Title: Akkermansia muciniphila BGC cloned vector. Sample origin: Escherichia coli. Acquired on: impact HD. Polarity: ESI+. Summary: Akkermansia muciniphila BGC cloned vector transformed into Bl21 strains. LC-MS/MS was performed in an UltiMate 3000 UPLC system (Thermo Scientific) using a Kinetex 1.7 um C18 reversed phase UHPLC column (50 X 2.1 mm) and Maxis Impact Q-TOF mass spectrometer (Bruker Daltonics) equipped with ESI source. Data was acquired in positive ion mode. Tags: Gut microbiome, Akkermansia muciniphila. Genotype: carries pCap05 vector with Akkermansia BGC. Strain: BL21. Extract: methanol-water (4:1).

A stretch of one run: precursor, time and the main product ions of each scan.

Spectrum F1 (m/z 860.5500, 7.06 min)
>60%	860.551
25-60%	858.535
<5%	779.495

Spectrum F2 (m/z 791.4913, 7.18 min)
>60%	791.492
<5%	735.428 / 198.975 / 736.433 / 737.432 / 603.533 / 661.357 / 195.010

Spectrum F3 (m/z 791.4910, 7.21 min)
>60%	791.492
5-25%	198.975 / 735.430
<5%	736.432 / 603.533 / 661.355 / 216.981 / 737.433 / 327.227 / 564.507

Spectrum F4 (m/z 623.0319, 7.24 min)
>60%	623.032 / 540.006
25-60%	558.016 / 477.988
5-25%	393.971 / 475.994 / 455.990 / 413.979 / 415.974 / 541.007 / 331.953 / 351.961
<5%	289.945 / 457.985 / 287.949 / 478.986

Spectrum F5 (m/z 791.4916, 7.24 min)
>60%	791.491
<5%	198.974 / 735.429 / 736.434 / 603.533 / 679.367 / 216.984 / 661.359 / 604.530

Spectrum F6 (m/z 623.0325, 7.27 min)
>60%	623.033 / 540.007
25-60%	477.989 / 558.016
5-25%	455.988 / 393.971 / 475.994 / 541.011 / 413.978 / 415.973 / 331.956 / 457.984 / 351.962 / 289.946
<5%	373.967 / 559.019 / 478.987 / 290.928 / 287.949 / 353.957

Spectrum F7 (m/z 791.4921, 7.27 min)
>60%	791.490
5-25%	198.976 / 735.431
<5%	603.539 / 563.497 / 604.541 / 605.531 / 216.982 / 175.134

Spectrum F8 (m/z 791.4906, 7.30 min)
>60%	791.493
5-25%	198.975 / 603.536 / 563.496
<5%	735.438 / 515.281 / 216.987 / 736.441

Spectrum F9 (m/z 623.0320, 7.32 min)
>60%	623.032 / 540.006
25-60%	477.989 / 558.015
5-25%	475.993 / 393.970 / 455.987 / 413.978 / 415.973 / 541.007 / 331.955 / 351.959
<5%	457.982 / 333.951 / 289.943 / 559.019 / 125.992 / 269.938 / 353.956 / 287.949 / 395.968 / 478.988 / 291.941

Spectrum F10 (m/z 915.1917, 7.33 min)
>60%	915.192
5-25%	195.002 / 416.040

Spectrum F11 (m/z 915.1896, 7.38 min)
>60%	915.191
5-25%	453.066
<5%	491.050 / 195.003

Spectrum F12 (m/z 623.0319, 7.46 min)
>60%	623.032 / 540.006
25-60%	477.990 / 558.016
5-25%	335.220 / 475.992 / 393.972 / 415.972 / 455.988 / 413.977 / 541.010 / 351.960 / 331.954 / 385.204 / 457.981 / 289.945
<5%	395.965 / 373.961 / 478.989 / 290.928

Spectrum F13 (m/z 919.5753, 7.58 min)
>60%	919.575
5-25%	793.491
<5%	553.392

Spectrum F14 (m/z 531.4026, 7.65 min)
>60%	105.001
5-25%	107.966 / 77.007 / 169.197

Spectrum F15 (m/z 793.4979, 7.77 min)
>60%	793.495
25-60%	198.976 / 195.003
5-25%	706.435 / 791.484 / 603.538 / 707.442 / 537.256
<5%	625.518 / 200.981 / 604.540

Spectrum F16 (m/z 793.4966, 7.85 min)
>60%	793.495
25-60%	198.975 / 706.438
5-25%	195.003 / 791.483 / 707.443 / 216.982 / 478.233
<5%	177.109 / 521.458 / 199.977 / 603.353 / 452.213 / 603.559

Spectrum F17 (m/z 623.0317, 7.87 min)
>60%	623.032 / 540.006
25-60%	477.988
5-25%	558.016 / 393.968 / 475.990 / 455.988 / 413.979 / 415.975 / 541.007 / 331.956 / 457.982 / 351.959 / 289.944
<5%	395.964 / 373.965 / 267.944 / 620.441 / 125.992 / 288.932 / 329.958 / 476.996 / 311.948

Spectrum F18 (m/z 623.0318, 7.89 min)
>60%	623.032 / 540.006
25-60%	477.989 / 558.016
5-25%	393.970 / 455.989 / 475.995 / 541.003 / 413.975 / 415.972 / 331.950 / 289.944 / 457.982 / 559.022
<5%	125.992 / 291.936 / 621.420 / 620.432 / 391.978

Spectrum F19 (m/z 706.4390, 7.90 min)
>60%	706.441
25-60%	355.282
5-25%	356.287 / 413.206 / 387.194 / 299.200 / 273.181 / 313.272 / 452.224 / 704.442 / 167.977
<5%	566.487 / 185.988 / 703.456 / 478.233

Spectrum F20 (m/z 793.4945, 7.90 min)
>60%	793.497
25-60%	198.975 / 706.445 / 707.439
5-25%	195.003 / 791.482 / 216.984 / 708.445 / 537.256 / 603.531 / 413.215 / 515.265

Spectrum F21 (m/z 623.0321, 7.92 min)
>60%	623.030 / 540.006
25-60%	558.015 / 477.991
5-25%	393.972 / 475.993 / 331.955 / 455.986 / 415.974 / 413.981 / 541.012 / 289.946 / 351.962 / 457.987 / 353.955 / 311.947
<5%	478.985 / 269.937 / 290.928 / 620.442 / 291.932 / 349.962 / 411.982 / 204.973 / 329.961 / 247.935 / 309.953

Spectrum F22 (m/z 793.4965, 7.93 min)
>60%	793.495
25-60%	198.975 / 706.441
5-25%	195.003 / 791.487 / 707.445 / 216.988
<5%	563.497

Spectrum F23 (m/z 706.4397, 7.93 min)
>60%	706.439
25-60%	355.283
5-25%	167.981 / 663.403 / 185.993 / 478.226 / 273.180 / 704.454 / 413.204 / 703.451 / 356.319

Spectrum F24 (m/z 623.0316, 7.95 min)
>60%	623.029 / 540.005
25-60%	477.987 / 558.015
5-25%	393.970 / 475.992 / 413.976 / 455.986 / 541.011 / 415.971 / 289.946 / 331.954 / 353.956 / 351.957 / 457.984 / 373.960
<5%	311.947 / 287.946 / 619.442 / 620.438 / 269.935 / 391.973 / 416.960 / 290.934 / 333.946 / 329.956

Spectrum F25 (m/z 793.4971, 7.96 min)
>60%	793.495
25-60%	198.974 / 706.440
5-25%	707.439 / 195.006 / 791.488 / 216.985
<5%	708.449

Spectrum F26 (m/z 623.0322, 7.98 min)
>60%	623.033 / 540.007
25-60%	477.989
5-25%	558.014 / 393.972 / 455.987 / 475.993 / 541.005 / 413.978 / 331.955 / 373.964 / 415.974 / 620.441 / 351.957
<5%	336.957 / 352.944 / 289.943 / 311.949 / 349.967 / 290.927 / 371.965 / 621.436 / 457.988 / 333.944

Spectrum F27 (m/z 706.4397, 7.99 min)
>60%	706.438
5-25%	167.981 / 355.285 / 413.206 / 478.228 / 185.991 / 703.450 / 387.198 / 385.175 / 663.397 / 356.287 / 704.463 / 273.184

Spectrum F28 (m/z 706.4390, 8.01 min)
>60%	706.439
5-25%	355.288 / 167.979 / 413.208 / 356.287 / 185.988 / 124.939 / 239.238 / 478.232 / 414.219
<5%	274.185 / 437.200 / 387.191 / 703.456 / 273.181 / 663.396 / 704.456 / 452.212

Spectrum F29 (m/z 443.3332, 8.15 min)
>60%	443.335

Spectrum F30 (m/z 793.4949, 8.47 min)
>60%	793.496
25-60%	198.976
5-25%	195.003 / 706.442 / 537.258 / 707.449 / 199.979 / 327.229 / 371.243 / 625.527
<5%	719.457
